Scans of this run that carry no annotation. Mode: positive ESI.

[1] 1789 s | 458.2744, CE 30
88.1121;999 305.1901;460 93.9965;406 90.0788;393

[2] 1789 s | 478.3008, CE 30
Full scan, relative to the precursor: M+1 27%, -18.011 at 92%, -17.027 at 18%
97.0639;999 88.1112;953 115.0757;853 99.0437;793

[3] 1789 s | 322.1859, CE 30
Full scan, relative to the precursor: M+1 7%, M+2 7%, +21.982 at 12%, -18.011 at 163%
99.0438;999 145.3354;994 97.6559;900 74.4582;871 50.8515;864

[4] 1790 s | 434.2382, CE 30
88.1120;999 74.0964;901 97.0642;497 99.0437;460 359.7109;419 84.9947;402

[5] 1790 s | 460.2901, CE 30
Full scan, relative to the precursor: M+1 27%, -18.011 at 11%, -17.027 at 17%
88.1121;999 59.0604;493 119.0852;416 95.0135;371 249.7438;362 125.0842;347 69.0718;319

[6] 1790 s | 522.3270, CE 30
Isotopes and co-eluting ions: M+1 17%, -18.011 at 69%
255.8316;999 329.5802;855 309.5042;828 118.5167;747 65.2865;703

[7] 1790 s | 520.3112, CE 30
88.1120;999 97.0648;875 123.0800;639 106.9041;633 121.1001;594 77.8870;594 198.1984;581

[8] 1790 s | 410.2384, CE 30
88.1119;999 85.1145;847 250.7715;845 97.0645;842

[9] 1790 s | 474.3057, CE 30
88.1120;999 59.0603;619 410.7339;353 216.1363;337

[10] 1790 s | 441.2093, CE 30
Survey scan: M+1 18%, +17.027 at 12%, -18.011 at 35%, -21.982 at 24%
96.8820;999 93.6428;886

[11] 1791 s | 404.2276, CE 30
88.1118;999 113.0596;525 197.0692;497 110.0913;453 71.9959;422 97.0648;422

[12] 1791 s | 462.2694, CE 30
88.1122;999 97.0649;937 59.0605;585 123.0801;574 180.1485;478 113.0593;458 121.1010;454

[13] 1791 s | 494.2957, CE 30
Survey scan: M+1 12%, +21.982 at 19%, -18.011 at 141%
97.0652;999 150.1495;972 53.0146;806 458.9013;785 486.3024;753 122.8438;734 101.9345;720

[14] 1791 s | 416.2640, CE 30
88.1120;999 59.0603;401 63.9847;374 89.9415;349 378.8640;347

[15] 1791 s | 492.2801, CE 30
74.0967;999 99.0436;980 113.0598;969 59.0603;858 471.5367;798 265.0323;680 315.6774;655 108.8949;634

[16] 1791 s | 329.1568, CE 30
329.1587;999 137.0571;873 69.0477;854 269.2273;829 314.3421;805 96.9008;724

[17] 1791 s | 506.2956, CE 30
88.1120;999 97.0646;570 431.3033;472 424.1331;381

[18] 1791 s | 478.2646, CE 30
99.0440;999 158.0851;636 59.0600;624 77.8806;612 101.9528;590

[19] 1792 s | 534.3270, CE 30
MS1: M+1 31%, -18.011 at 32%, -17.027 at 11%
246.5880;999 188.7838;979 203.2019;970 169.6279;932

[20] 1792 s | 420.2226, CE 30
115.0754;999 97.0644;893 111.0811;744 101.0595;721 58.9474;698

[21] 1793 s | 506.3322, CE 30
88.1117;999 97.0646;581 99.0440;566 199.2366;502 101.0598;474

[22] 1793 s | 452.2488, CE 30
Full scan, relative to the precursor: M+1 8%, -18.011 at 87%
69.0128;999 126.0570;970 244.1036;920 145.8672;867 245.0221;858

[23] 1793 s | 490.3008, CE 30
88.1120;999 123.0800;554 113.0589;434 131.9567;411 106.0124;402 281.8430;399

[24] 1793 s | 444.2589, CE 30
88.1122;999 187.2202;352 136.2012;320 59.4591;313

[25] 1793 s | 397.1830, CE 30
59.6679;999 61.1091;962 123.0804;933 352.4525;917 291.9339;826

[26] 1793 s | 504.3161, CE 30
88.1122;999 91.8707;744 465.7358;675 56.5770;666 152.6326;614

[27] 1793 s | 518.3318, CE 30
88.1120;999 59.0602;626 70.0866;549 96.3141;503 75.3295;443

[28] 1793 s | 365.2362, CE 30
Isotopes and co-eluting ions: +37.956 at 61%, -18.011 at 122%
59.0605;999 104.9918;738 98.6368;715 346.2925;571

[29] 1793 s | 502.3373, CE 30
88.1118;999 96.2638;736 371.4610;695 231.6213;645 59.0017;591 71.7413;573 88.4201;544

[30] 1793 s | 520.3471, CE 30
101.0602;999 210.7997;818 59.0604;792 107.6685;789 68.2902;696 83.4718;684

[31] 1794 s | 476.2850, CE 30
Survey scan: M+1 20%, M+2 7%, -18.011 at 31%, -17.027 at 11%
88.1120;999 74.0965;908 60.4028;677 58.3190;615 148.3576;543 92.6127;506

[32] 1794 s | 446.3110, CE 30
88.1120;999 223.3874;284 62.4814;279 111.9171;263 81.9764;248 57.8148;238

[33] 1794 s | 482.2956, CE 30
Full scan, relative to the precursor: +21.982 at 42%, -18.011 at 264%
60.6402;999 76.4306;869

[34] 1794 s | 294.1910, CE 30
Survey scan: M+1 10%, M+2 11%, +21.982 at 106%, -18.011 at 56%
124.3052;999 199.5542;966 115.0105;959 57.9088;907 136.4112;897 165.8820;849

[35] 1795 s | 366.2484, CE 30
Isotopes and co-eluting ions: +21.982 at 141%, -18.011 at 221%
315.8519;999 101.9528;942 119.9541;933 173.0545;874

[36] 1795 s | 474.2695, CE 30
88.1122;999 59.0604;689 127.8390;388 175.0112;387

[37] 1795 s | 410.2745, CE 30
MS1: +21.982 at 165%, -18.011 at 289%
203.2237;999 206.7306;892 107.4294;821 90.3853;800 88.0243;784 360.1725;765 54.0919;751

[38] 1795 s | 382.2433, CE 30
96.9481;999 59.2420;991 93.7886;939 64.6414;930 125.5909;877 51.8257;843

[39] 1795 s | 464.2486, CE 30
97.0645;999 88.1123;917 99.0446;826 133.8411;795 217.8811;750 109.9044;745

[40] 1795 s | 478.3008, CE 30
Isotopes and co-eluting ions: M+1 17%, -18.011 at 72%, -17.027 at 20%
99.0441;999 78.8037;938 100.8308;861 56.9009;851 106.3636;812 292.0520;790 58.7900;764

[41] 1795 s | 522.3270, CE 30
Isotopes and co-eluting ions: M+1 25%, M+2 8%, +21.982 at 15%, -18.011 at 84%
97.0654;999 102.1276;767 503.6901;721 73.9831;692 60.0234;645 77.0716;630

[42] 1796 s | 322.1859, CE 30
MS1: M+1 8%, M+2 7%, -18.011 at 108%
282.1432;999 122.9397;971 171.1310;910 168.1855;890 272.8797;789

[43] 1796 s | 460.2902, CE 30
88.1116;999 74.0964;502 187.0034;501 166.8410;479 113.0597;474 86.9368;431

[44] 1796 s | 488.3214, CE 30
88.1117;999 123.0794;800 213.1565;691 102.1280;642 474.4214;642 52.0383;638 99.9900;619

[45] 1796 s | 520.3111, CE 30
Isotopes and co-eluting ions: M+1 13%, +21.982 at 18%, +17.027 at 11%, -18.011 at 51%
88.1118;999 73.0529;594 79.0129;542 269.1081;539

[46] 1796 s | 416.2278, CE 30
137.0964;999 88.1123;988 74.0964;809 188.0209;709 391.8166;692 51.0223;647 102.1278;640

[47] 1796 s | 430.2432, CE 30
88.1122;999 54.6658;375 117.7085;358 103.0105;355 116.6755;345

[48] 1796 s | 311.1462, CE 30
311.1481;999 123.0802;907 109.1014;647 50.7701;619 86.7645;604 67.7200;539 61.5316;511 57.6259;499

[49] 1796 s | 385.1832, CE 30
123.0414;999 255.1204;920 74.9116;816 82.1166;799 302.1534;789 109.8714;725 97.0648;710 287.3020;666 143.1600;643

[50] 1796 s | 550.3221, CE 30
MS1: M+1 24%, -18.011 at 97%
147.5861;999 169.0681;982 178.8848;944 131.2422;926 75.6657;902 172.4196;894

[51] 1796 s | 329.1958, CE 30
282.3239;999 285.1532;911 224.1705;890 101.0593;888 123.0405;879 251.2372;865 134.1039;857 202.0853;848 210.8139;830 195.9653;830 294.9543;828 171.8582;820 213.9385;814 152.9418;812

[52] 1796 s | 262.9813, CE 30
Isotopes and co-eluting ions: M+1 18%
104.9922;999 137.1446;258 132.1382;253 104.9175;227 56.9565;191

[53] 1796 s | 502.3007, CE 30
88.1119;999 362.7794;586 347.2079;560 207.9742;507 159.0867;502

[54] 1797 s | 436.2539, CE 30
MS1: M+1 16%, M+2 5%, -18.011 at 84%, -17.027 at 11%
99.0438;999 113.0603;944 96.1537;926 95.2102;747 66.4939;727

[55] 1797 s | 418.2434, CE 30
74.0967;999 88.1119;965 102.1280;711 59.0604;637 203.9679;479 278.9800;460 316.9617;458 245.2351;442 127.0842;438

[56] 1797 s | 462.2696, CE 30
88.1120;999 102.1275;756 97.0645;627 99.0441;534 59.0602;523 119.0904;483 71.0202;457 205.9484;420

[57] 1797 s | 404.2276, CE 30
88.1119;999 97.0648;325 70.9400;323 308.7113;310 310.7861;285 56.9076;258 59.0605;256

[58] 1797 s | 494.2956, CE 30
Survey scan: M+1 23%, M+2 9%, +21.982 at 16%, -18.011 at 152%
132.2011;999 333.4220;857 281.0359;835 152.1003;810 61.7326;737 77.4566;719

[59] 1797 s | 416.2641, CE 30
88.1123;999 59.0602;502 74.0962;453 174.1616;308 149.0684;299 100.0029;294

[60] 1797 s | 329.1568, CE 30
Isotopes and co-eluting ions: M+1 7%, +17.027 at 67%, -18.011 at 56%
127.3821;999 102.2926;995 212.7799;892

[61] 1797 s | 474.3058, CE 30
88.1118;999 74.0960;773 59.0603;690 151.1900;667 99.0442;664 123.0801;512 166.9019;493 203.7866;478

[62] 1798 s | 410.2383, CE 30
101.0593;999 108.6250;734 234.6993;701 212.5758;650 147.0070;601

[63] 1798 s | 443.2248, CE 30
59.0604;999 200.9842;839 80.7552;809 231.6372;784 58.5412;740 65.1364;728 210.5475;690 64.0228;689 88.4680;671

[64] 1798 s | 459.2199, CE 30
59.0606;999 354.4149;828 457.0504;815 169.1641;762

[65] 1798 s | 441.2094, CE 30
88.1124;999 174.4245;796 108.2324;784 322.5952;774 90.4627;724 302.7962;713 62.0101;688

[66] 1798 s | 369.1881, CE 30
209.0787;999 123.1156;942 87.2248;853 63.6598;845 51.2064;829 212.8385;824 86.4189;776 148.5553;760

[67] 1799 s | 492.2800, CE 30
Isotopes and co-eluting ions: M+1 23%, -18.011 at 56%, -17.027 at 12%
59.0604;999 97.0641;991 327.3922;778 381.2808;768 119.9498;761 113.8704;739

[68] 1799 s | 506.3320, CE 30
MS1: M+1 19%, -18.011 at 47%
88.1122;999 99.0439;668 97.0648;503 220.1674;388 101.0597;354 367.6780;352 194.9462;345 113.8646;344 104.8750;342

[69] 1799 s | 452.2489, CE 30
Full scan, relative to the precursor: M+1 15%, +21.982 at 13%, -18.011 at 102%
51.0828;999 132.0700;970 183.0516;961 82.1655;958 101.2061;931

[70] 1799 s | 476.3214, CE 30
88.1121;999 169.0880;452 95.0674;420 59.0604;418 159.9481;391 432.9172;332

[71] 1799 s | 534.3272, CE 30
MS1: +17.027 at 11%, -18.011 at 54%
59.0601;999 99.0435;760 175.5809;734 202.4574;710 64.7709;680 97.4688;642 389.5277;629 266.1245;600

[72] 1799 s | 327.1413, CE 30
153.1647;999 59.5794;824 204.8782;822

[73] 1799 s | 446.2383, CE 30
88.1121;999 336.2147;380 123.0813;312 422.1868;268 74.0959;262 157.8693;257 412.1954;254

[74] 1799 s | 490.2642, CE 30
88.1121;999 74.0964;524 99.0437;524 123.0812;401 113.0607;336 144.0442;316 107.8711;301 93.9220;283

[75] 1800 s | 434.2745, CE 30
88.1121;999 74.0964;659 97.0653;578 123.0806;497 119.0354;424

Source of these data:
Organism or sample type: Caenorhabditis elegans
MS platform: Thermo Orbitrap ID-X Tribrid
This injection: material: whole worms (day 1 adults); genotype: wild type; method: positive mode lipidomics, C18; time: day 1 adult; medium: NGM plates with OP50, 51 mM NaCl; sample source: C.Elegans tissue
Study: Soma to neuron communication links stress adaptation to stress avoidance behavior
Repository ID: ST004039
